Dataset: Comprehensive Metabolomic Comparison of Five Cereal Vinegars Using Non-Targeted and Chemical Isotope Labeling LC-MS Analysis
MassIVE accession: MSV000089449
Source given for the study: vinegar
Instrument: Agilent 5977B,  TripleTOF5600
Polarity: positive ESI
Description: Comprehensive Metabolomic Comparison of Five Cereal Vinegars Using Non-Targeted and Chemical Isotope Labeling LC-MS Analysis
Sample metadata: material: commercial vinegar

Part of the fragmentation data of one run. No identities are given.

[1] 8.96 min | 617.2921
mz|Abundance
617.2900|100
355.1604|61
227.1038|25
263.1394|15
199.1069|15
373.1862|10
70.0672|8
166.0865|6
391.2061|5
209.0916|5
226.1252|4
327.1688|4
320.1187|4
101.0715|3
181.0969|3
244.1287|3
615.3257|3
180.1149|2

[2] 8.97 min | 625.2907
mz|Abundance
415.1529|100
369.1461|43
249.0901|39
397.1374|33
159.0113|14
267.1016|10
625.2872|10
187.0083|8
205.0148|5
607.2023|4

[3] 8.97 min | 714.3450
mz|Abundance
714.3428|100
470.2309|31
245.1165|14
226.1193|12
244.1279|9
217.1353|6
471.2190|5
70.0660|3
617.2969|3
198.1263|2
227.1007|2
355.1581|2
712.0293|2
599.2811|2
147.0773|1
199.1104|1
453.1912|1
696.2608|1

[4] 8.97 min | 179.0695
mz|Abundance
137.0590|100
164.0471|44
179.0680|41
79.0562|40
94.0422|30
107.0520|28
91.0518|23
122.0338|19
66.0489|16
136.0475|13
51.0275|9
77.0381|9
65.0378|5

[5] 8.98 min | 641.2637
mz|Abundance
385.1198|100
283.0726|78
431.1248|50
265.0616|19
413.1157|10
641.2552|10
475.2082|8
475.1346|6
371.0814|5

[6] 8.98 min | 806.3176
mz|Abundance
386.1261|100
432.1367|40
596.1791|32
806.3223|23
414.1265|11
237.9928|10
370.1337|9
476.2027|8
358.1348|7
175.9957|6
209.9977|6
221.9971|5
358.0545|5
476.2220|5
386.0563|5
191.9873|4

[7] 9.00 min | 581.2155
mz|Abundance
371.0813|100
159.0106|61
415.1558|59
353.0724|52
205.0161|51
249.0906|33
177.0218|27
369.1532|26
397.1407|23
325.0765|14
335.0582|13
187.0071|13
307.0674|9
395.0663|8
267.0997|8
473.0914|5
581.2205|5
497.1035|5
185.1081|4

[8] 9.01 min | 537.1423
mz|Abundance
371.0822|100
159.0114|87
353.0725|70
205.0170|50
177.0215|32
335.0618|15
325.0771|15
187.0043|9
307.0620|5
281.0520|5

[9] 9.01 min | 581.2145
mz|Abundance
371.0813|100
353.0704|68
159.0119|59
205.0150|54
415.1548|45
249.0899|40
177.0236|32
397.1454|30
369.1480|25
226.1166|14
335.0609|9
325.0761|9
187.0067|9
185.1007|9
307.0719|8
267.1072|8
563.2388|7
397.1634|6
353.1028|6
485.1222|4
279.0681|4

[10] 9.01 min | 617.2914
mz|Abundance
617.2943|100
355.1608|56
227.1036|22
199.1061|15
263.1385|14
70.0671|10
373.1862|10
391.2040|7
166.0853|7
327.1682|5
208.1036|5
181.0955|4
600.2709|4
244.1313|3
209.0938|3
101.0713|3
258.1094|3
120.0825|3
374.1603|3
320.1325|3
365.1439|3
84.0467|2

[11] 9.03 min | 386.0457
mz|Abundance
191.9868|100
209.9971|59
237.9915|12
176.9605|7
163.9914|6
91.0540|5
70.0677|5
118.0427|4
219.9806|4
173.9784|4

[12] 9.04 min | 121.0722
mz|Abundance
77.0378|100
51.0259|62
50.0177|25
103.0533|24
91.0518|14
65.0396|10
102.0467|5
79.0532|5
65.0043|4

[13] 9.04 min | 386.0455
mz|Abundance
191.9861|100
209.9962|45
237.9897|13
163.9929|7
192.9936|6
219.9811|5
70.0678|5
176.9614|5
173.9746|4

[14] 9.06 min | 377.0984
mz|Abundance
165.0276|100
183.0405|85
303.0966|41
211.1413|40
163.0333|34
181.0389|30
147.0171|24
301.1015|19
329.0905|18
209.0343|14
211.0364|12
145.0242|12
285.0757|10
193.0216|8
169.1356|8
103.0561|8
191.0295|8
91.0581|8
265.0999|7
313.1237|7
86.0987|6
131.0513|6
201.0511|5
156.0729|5
215.0812|5
332.1781|5
248.1125|4
258.1221|4

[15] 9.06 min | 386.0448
mz|Abundance
191.9881|100
209.9964|48
237.9929|14
163.9920|8
176.9645|7
70.0670|6
91.0555|6
173.9782|6
230.1604|5
131.9657|5

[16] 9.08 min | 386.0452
mz|Abundance
191.9866|100
209.9973|52
237.9923|14
163.9909|7
176.9631|6
70.0656|6
173.9750|5
118.0430|4

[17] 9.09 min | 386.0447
mz|Abundance
191.9872|100
209.9959|51
237.9942|17
163.9933|7
176.9646|6
192.9969|5
118.0429|5
70.0668|4

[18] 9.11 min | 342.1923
mz|Abundance
70.0676|100
182.0969|78
181.0981|71
183.1036|60
71.0697|48
84.0482|44
210.0957|41
228.0599|29
151.0634|29
296.0844|22
86.0969|22
342.1879|22
55.0571|13
168.0622|13
72.0723|13
160.0783|13
231.1618|12
120.0750|11
201.1023|11
185.1339|11
182.1181|10
116.0730|8
85.0483|8
221.0957|8
159.0106|7
137.1104|6
229.1189|6
211.1045|6

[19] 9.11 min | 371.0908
mz|Abundance
159.0118|100
267.0000|66
250.9676|30
205.0178|26
355.0735|25
177.0233|21
73.0484|20
281.0531|18
265.0219|14
353.0715|10
371.0898|10
248.9861|10
221.0426|6
223.0322|6
222.9375|5
307.0691|4
133.0145|4

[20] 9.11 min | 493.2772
mz|Abundance
493.2802|100
229.1557|20
265.0865|13
450.2431|7
464.2614|6
251.0721|6
155.1159|6
229.2021|5
70.0675|4
409.2563|4
120.0575|4
476.2164|3
476.2474|3
250.1624|3
278.1584|3
145.0283|3
280.1653|2
277.1597|2
192.1012|2
136.0762|2
212.1768|2
208.0741|2
419.1990|2
217.1243|2
348.1244|2
366.1656|2
146.0327|2
86.0981|2

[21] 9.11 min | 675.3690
mz|Abundance
336.1922|100
171.1102|52
143.1155|32
166.0863|26
363.1926|10
362.1740|10
223.0685|9
213.1256|9
381.1884|7
336.2252|7
336.1520|7
177.0526|7
299.1484|7
271.1669|6
86.0973|6
166.0772|6
209.0913|5
422.2538|5
317.1807|4

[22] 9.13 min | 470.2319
mz|Abundance
230.1590|100
229.1549|90
70.0677|34
339.1342|25
378.1358|14
183.1518|11
167.0807|11
452.2103|9
102.0546|8
357.1610|8
333.1328|8
306.0750|7
267.1072|7
71.0723|7
245.1167|7
214.1074|6
339.1080|6
145.0551|5
255.1163|5
84.0465|4
181.1044|4

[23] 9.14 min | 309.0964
mz|Abundance
145.0277|100
177.0553|97
117.0339|31
149.0613|26
89.0427|18
196.0548|14
159.0119|10
120.0869|9
55.0209|9
192.0632|8
77.0429|8
69.0368|8
134.0353|7
221.0831|5
249.0665|4

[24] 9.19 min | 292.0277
mz|Abundance
221.9601|100
148.9668|79
178.9452|55
130.9571|50
250.9990|48
176.9639|37
178.9758|33
193.9624|33
160.9810|31
122.9529|28
150.9538|27
189.9661|26
211.9409|23
223.9436|22
82.9622|20
210.9292|20
139.9529|17
72.9375|16
208.9899|15
206.9750|15
95.0161|14
55.9386|14
68.9422|14
206.9473|13
164.9633|13
163.9526|13
120.0851|11
104.9401|11

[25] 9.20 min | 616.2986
mz|Abundance
340.1870|100
209.0915|76
132.1027|61
181.0982|48
86.0987|13
330.2385|11
508.0924|10
70.0672|10
322.1773|9
229.1517|9
199.1466|9
171.1477|8
245.1119|8
279.1502|7
294.1887|5
151.0734|5
508.1211|4

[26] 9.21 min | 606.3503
mz|Abundance
330.2377|100
199.1443|85
171.1491|74
213.1624|16
72.0827|16
185.1632|15
231.1736|9
86.0981|4

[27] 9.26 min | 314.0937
mz|Abundance
235.0244|100
137.0601|81
160.9921|46
251.1279|27
173.9961|22
123.0401|22
168.0819|21
296.1406|19
156.0845|19
229.0907|17
129.0672|16
219.9975|14
138.0600|13
122.0370|12
239.0939|12
174.0499|10
103.0523|9
153.0701|9
253.0268|9
243.0742|9
134.9675|9
233.9798|9
217.0188|8
217.0282|8
208.0826|8
72.0836|8
70.0700|8
193.0215|8

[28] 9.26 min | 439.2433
mz|Abundance
213.1258|100
421.1713|33
368.2181|27
70.0684|17
182.0932|17
215.1207|14
86.1002|14
350.1392|10
324.1992|10
214.1238|8
183.0896|8
181.0752|7
164.0887|7
156.0704|7
86.1043|6
116.0657|6
111.0765|6
110.0785|6
395.1820|6
324.1814|5
137.0653|5
296.1892|5
294.1453|5
269.1596|5
110.0711|4
243.0907|4
210.0896|4

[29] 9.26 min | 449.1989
mz|Abundance
449.1946|100
207.1131|19
352.1519|12
352.1273|9
187.1008|7
254.0043|7
86.1006|7
187.0854|5
70.0676|5
431.2876|5
221.0624|5
220.0669|5
299.1341|4
159.0748|4
263.1288|4
239.0578|4
235.1464|4
202.0423|3
361.1223|3
359.1512|3
138.0600|3
120.0802|3
269.1851|3
190.1340|2
144.0847|2
136.0386|2
119.0531|2
413.2821|2

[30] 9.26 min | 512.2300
mz|Abundance
187.1076|100
70.0679|17
86.0981|10
284.1235|6
423.2313|5
300.1925|4
